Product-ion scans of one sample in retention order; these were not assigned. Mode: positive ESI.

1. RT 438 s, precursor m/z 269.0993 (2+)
> 50 % | 269.099
20–50 % | 104.992
5–20 % | 241.068
≤ 5 % | 62.982	186.995	213.037	253.069	95.085	272.533	138.989	64.178	245.714	83.086	229.670	71.086	81.069	77.930	59.684

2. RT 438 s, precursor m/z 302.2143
> 50 % | 302.214
5–20 % | 179.894
≤ 5 % | 82.097	75.917

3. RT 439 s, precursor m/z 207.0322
> 50 % | 60.056	207.032	147.159
20–50 % | 147.117	95.085	153.003

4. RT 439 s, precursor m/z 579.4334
> 50 % | 301.211
5–20 % | 184.073
≤ 5 % | 404.338	439.901	91.991	116.156	442.142	185.794	89.061	110.976

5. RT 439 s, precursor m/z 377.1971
> 50 % | 89.060	69.034	377.197	57.070	71.086
20–50 % | 174.098	143.958	110.983	98.123	67.085

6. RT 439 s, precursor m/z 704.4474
> 50 % | 521.379	489.353
20–50 % | 146.982	645.369	86.096	184.074
5–20 % | 591.274	68.933	95.095	77.007

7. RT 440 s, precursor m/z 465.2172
> 50 % | 301.212	104.992
5–20 % | 401.992	383.399	451.655

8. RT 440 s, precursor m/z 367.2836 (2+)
> 50 % | 214.985	69.070	367.283	205.057	95.085
20–50 % | 109.101	203.053	67.054	81.070	164.920	55.054	83.085	185.041	121.101	230.981	232.995	135.116	234.975

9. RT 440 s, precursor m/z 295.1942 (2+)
> 50 % | 313.204
5–20 % | 295.193
≤ 5 % | 56.965	265.513	128.247	105.733	137.021	86.187	60.371	178.193	56.458

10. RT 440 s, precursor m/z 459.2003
> 50 % | 104.992	301.211
5–20 % | 169.056	416.307	134.929

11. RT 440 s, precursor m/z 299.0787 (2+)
> 50 % | 301.058
5–20 % | 285.027	283.049
≤ 5 % | 268.997	267.017	91.057	73.047	268.483	164.921	174.513	215.447	172.738	304.760	95.085

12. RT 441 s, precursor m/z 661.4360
> 50 % | 184.073	301.211
5–20 % | 104.992	86.096	605.938	185.075	91.998	525.584	358.276
≤ 5 % | 80.030	280.102	89.012	71.089	194.184	50.007

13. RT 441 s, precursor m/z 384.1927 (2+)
> 50 % | 302.214
20–50 % | 104.992
5–20 % | 301.210	62.982	174.494
≤ 5 % | 384.197	325.086	165.948	407.460	84.846	399.482	215.438	107.399	64.619	85.131	52.790	204.166	55.785

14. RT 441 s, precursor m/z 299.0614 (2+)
> 50 % | 301.059
5–20 % | 285.028	283.048	299.063
≤ 5 % | 268.997	91.057	225.041	57.070	75.044	97.101	227.040	69.070	205.626	73.047

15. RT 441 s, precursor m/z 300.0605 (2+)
> 50 % | 302.059
5–20 % | 300.062	286.028	284.050	169.671	121.158	174.885	91.936	288.359	174.069	256.926	89.050	203.565	215.414	235.372	120.981	103.320	65.710

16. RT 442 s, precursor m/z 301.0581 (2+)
> 50 % | 303.057
20–50 % | 103.055	122.524	53.547	148.482	94.730	90.763	60.368	65.194	66.897
5–20 % | 60.613	50.092

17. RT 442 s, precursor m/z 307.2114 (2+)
> 50 % | 164.920	289.322
20–50 % | 171.014
5–20 % | 259.312	271.313	239.113	153.003	81.070	56.050	177.485	98.509	174.526	168.399	86.555	126.174	81.099	108.092
≤ 5 % | 55.364

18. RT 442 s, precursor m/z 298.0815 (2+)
> 50 % | 300.062
5–20 % | 284.031	282.050
≤ 5 % | 267.998	73.047	91.057	266.020	283.030	92.057

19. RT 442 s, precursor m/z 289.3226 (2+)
> 50 % | 171.014
20–50 % | 153.003
5–20 % | 155.019	289.322	239.112	223.118
≤ 5 % | 137.008	221.102	259.312	271.313	95.085	307.210	121.101	56.050

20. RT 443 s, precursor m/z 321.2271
> 50 % | 98.984
20–50 % | 241.062	230.821	183.802	76.916

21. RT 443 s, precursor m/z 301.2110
> 50 % | 301.211
≤ 5 % | 101.042	164.920	112.009	79.000	62.982	57.895

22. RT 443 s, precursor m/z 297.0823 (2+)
> 50 % | 299.061
5–20 % | 283.030	281.050
≤ 5 % | 266.998	91.057	225.043	73.047	265.020

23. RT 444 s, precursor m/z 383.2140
> 50 % | 301.211
20–50 % | 104.992
≤ 5 % | 62.982	81.070	164.919	67.054	282.871	204.763

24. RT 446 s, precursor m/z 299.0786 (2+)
> 50 % | 301.059
5–20 % | 285.027	283.048
≤ 5 % | 268.997	91.057	227.040	57.070	95.085	73.047	164.920	214.969	112.846

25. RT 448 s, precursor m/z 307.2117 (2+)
> 50 % | 164.920	289.323
20–50 % | 171.014
5–20 % | 259.311	271.313	239.112	69.070	96.593
≤ 5 % | 91.885	133.974	120.949	113.344	162.050	64.978	139.825	89.151	80.152	52.652

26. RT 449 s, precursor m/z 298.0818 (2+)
> 50 % | 300.062
5–20 % | 284.030	282.051
≤ 5 % | 267.999	91.057	73.047	226.043	283.031	266.019

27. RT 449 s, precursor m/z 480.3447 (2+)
> 50 % | 104.107	480.344
20–50 % | 184.073	86.096	181.026	125.000
5–20 % | 240.098	209.240	351.119	466.000	507.266	187.176	221.757	104.083	378.490	215.783	54.004

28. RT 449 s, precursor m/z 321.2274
> 50 % | 80.948	98.984	95.086	111.936	174.109
20–50 % | 54.049

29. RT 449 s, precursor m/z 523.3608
> 50 % | 523.359
5–20 % | 274.208	118.132	248.885	89.971	98.876

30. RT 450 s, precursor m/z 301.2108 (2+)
> 50 % | 301.211	303.058
5–20 % | 164.920	143.916	206.734	85.853	287.027	196.823	231.186	147.137	116.683	59.603	55.526

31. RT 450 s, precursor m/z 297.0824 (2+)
> 50 % | 299.061
5–20 % | 283.030	281.050
≤ 5 % | 266.998	91.057	225.042	73.047	265.018

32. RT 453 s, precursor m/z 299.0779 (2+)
> 50 % | 301.059
5–20 % | 285.027	283.048
≤ 5 % | 268.996	91.057	73.047	227.040	267.015	71.086	231.058	226.894	202.178

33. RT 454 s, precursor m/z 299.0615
> 50 % | 285.027
20–50 % | 283.048	299.061	268.996
5–20 % | 73.047	267.017	91.057	225.042	57.070	164.920	232.993	227.041	242.998

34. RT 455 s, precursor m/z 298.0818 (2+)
> 50 % | 300.061
5–20 % | 284.030	282.051
≤ 5 % | 267.999	91.057	73.047	226.043	283.030	266.022

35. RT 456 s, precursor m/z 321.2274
> 50 % | 98.984	80.948	272.829	257.858

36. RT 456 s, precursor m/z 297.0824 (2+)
> 50 % | 299.061
5–20 % | 283.030	281.050
≤ 5 % | 266.998	91.057	225.042	73.047	265.018

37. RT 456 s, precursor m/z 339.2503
> 50 % | 339.251	111.044	101.060
20–50 % | 164.921	270.093	325.779	154.016	94.925	78.876	80.047	59.990

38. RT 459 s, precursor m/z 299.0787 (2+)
> 50 % | 301.059
20–50 % | 285.027
5–20 % | 283.048
≤ 5 % | 268.995	91.057	267.016	57.070	73.047	95.086	278.550	296.497	85.101	163.130

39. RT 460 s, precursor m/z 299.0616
> 50 % | 285.028
20–50 % | 283.048	299.063	268.996
5–20 % | 227.040	91.057	73.047	164.920	267.018	219.076
≤ 5 % | 62.981	57.029

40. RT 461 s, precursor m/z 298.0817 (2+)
> 50 % | 300.061
5–20 % | 284.030	282.051
≤ 5 % | 267.998	91.057	283.030	73.047	226.043	266.020

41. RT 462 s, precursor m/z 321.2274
> 50 % | 80.948	98.984
20–50 % | 308.774	51.039

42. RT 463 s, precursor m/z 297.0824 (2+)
> 50 % | 299.061
5–20 % | 283.030	281.050
≤ 5 % | 266.998	91.057	225.043	73.047	265.019

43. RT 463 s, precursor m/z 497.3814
> 50 % | 89.059	497.380	356.775	133.086
20–50 % | 391.091	197.963

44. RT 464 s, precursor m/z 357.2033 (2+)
> 50 % | 95.016	357.201
20–50 % | 91.057
5–20 % | 79.021	77.005	73.047	287.006	107.255	93.036	174.139	146.370	88.084	126.838	52.507

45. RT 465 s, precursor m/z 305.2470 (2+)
> 50 % | 259.241
20–50 % | 64.977
5–20 % | 135.117	203.179	95.085	177.164	305.247	149.133	222.967	287.236	109.101	123.117	69.070	189.164	125.133	151.149	171.032	81.070

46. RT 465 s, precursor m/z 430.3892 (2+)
> 50 % | 311.294
20–50 % | 430.387	98.984
≤ 5 % | 85.028	208.954	528.909	210.950	591.643	121.145	259.712	357.894	814.445	173.330	200.274	241.912	169.225	192.394	165.931

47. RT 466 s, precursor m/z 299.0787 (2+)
> 50 % | 301.059
5–20 % | 285.027	283.048
≤ 5 % | 227.040	268.995	91.057	281.051	73.047	310.649	267.022	62.981	112.851	80.199	103.283	179.510

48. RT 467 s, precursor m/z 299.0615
> 50 % | 285.027	283.049
20–50 % | 299.060
5–20 % | 268.995	91.057	73.047	164.921	267.016	126.834

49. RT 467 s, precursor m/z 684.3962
> 50 % | 569.402
5–20 % | 184.073	91.992	281.875	279.848	60.996	54.947

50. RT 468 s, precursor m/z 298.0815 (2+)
> 50 % | 300.062
5–20 % | 284.030	282.051
≤ 5 % | 267.999	91.057	73.047	226.043	266.020	97.101

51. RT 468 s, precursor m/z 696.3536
> 50 % | 60.056
≤ 5 % | 184.073	592.875	204.186	59.060	555.492	100.959

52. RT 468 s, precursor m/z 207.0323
> 50 % | 60.056	207.032	95.086
20–50 % | 147.116	123.116	59.049

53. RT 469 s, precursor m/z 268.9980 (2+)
> 50 % | 104.992
5–20 % | 62.982	186.995
≤ 5 % | 91.998	181.083	135.117	209.078	57.070	123.117	93.070	174.833	110.198	67.109	54.187

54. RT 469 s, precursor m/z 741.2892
> 50 % | 659.286
20–50 % | 104.992
5–20 % | 429.682	108.132	89.058	353.670	89.050

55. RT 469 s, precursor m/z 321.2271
> 50 % | 98.984	162.096	64.130	60.223	79.347	53.390

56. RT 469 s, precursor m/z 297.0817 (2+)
> 50 % | 299.061
5–20 % | 283.030	281.050
≤ 5 % | 91.057	266.998	225.042	73.047	265.019

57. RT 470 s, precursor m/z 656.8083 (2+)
> 50 % | 583.247	659.285	639.310	581.242
20–50 % | 637.303	527.185	582.246
5–20 % | 525.178	526.182	337.023	660.288	393.086	394.089	584.247	638.308
≤ 5 % | 395.089	339.027	469.116

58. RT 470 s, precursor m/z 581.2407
> 50 % | 525.181	337.023	581.242	393.085
20–50 % | 57.070	469.116	83.049	239.046	440.345
5–20 % | 147.117	91.997	519.012	85.892	143.900	143.912	174.914	99.043	55.935

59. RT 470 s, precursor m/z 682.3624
> 50 % | 184.073
20–50 % | 91.998	581.239	525.174	646.623	367.699	272.005	121.009	174.146
5–20 % | 78.036

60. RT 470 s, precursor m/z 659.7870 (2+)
> 50 % | 391.164	505.674
20–50 % | 302.802	186.207	94.026	186.224	228.949	90.134	99.352	70.823	275.844	178.583	70.726	62.198	57.154

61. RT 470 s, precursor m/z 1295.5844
> 50 % | 659.285
≤ 5 % | 1061.014	643.249	660.289	1122.663	1087.548	473.030	262.030	220.911	289.926

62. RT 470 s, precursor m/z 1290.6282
> 50 % | 581.242	637.303
20–50 % | 525.179
5–20 % | 337.022	393.084	469.116
≤ 5 % | 1087.554	435.967	542.991	245.151	556.473	321.249	275.975

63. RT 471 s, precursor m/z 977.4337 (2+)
> 50 % | 659.285
5–20 % | 660.291
≤ 5 % | 1007.582	464.582	371.263

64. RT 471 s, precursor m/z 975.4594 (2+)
> 50 % | 659.286	581.241
20–50 % | 637.304	660.289	582.242	525.177
5–20 % | 393.084	638.308	337.024	469.120	315.542	962.933	902.513	413.057
≤ 5 % | 368.269	121.357	128.336	216.651

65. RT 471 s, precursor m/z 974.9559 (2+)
> 50 % | 659.286	581.242	637.305
20–50 % | 525.180
5–20 % | 393.086	337.021	660.286	582.242	469.116	948.151	472.567	704.099	103.072	205.353
≤ 5 % | 87.180

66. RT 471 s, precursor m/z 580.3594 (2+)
> 50 % | 439.341
20–50 % | 71.049	99.044
5–20 % | 95.085	71.085	97.101	57.070	395.313	85.101	109.101	83.085	81.070	341.305	355.461	124.076
≤ 5 % | 173.081	526.140	384.353

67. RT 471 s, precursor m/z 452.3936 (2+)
> 50 % | 89.060
20–50 % | 133.086	57.070	71.085
5–20 % | 239.148	85.101	355.607	405.215	177.112	356.374	421.780	102.826	81.117	364.331	116.930	206.601	79.728	121.921

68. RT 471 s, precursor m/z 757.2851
> 50 % | 62.982
5–20 % | 91.997	583.795	184.073	237.941	177.205

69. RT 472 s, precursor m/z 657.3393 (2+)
> 50 % | 659.285	581.242
20–50 % | 637.304	584.250	525.178	337.023	582.249	660.291	393.084
5–20 % | 528.188	57.070	583.247	526.181	638.305	640.310	147.117	527.187	469.118

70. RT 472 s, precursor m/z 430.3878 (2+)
> 50 % | 311.294
20–50 % | 430.388	98.984
5–20 % | 208.953
≤ 5 % | 763.524	339.781	66.733	222.662	215.570	91.992	179.659	82.388

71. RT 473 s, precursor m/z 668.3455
> 50 % | 581.241	525.177
20–50 % | 184.073	276.239	158.028	326.885	214.953	97.079	59.956

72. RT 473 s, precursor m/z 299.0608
> 50 % | 285.027
20–50 % | 283.049	299.059
5–20 % | 268.996	91.057	227.040	91.998	174.100
≤ 5 % | 281.052	97.101	73.047	57.983

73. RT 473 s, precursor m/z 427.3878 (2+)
> 50 % | 324.325
≤ 5 % | 164.920	164.070	136.026	61.937	225.554	103.415	109.950

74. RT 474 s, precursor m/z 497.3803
> 50 % | 321.909	131.235	411.429	213.679	119.601	133.687	82.841	121.269	91.226	60.252

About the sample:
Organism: Homo sapiens
Instrument: Thermo Q Exactive Orbitrap
Method: reversed phase C18, positive mode
Material: lung cancer cells
Time: 24 hours
Strain: A549
Genotype: wild type
Sample: treatment: 10pc FBS and [U-13C6] glucose
Title: Compare lipid homeostasis in two distinct non-small cell lung cancer cell lines
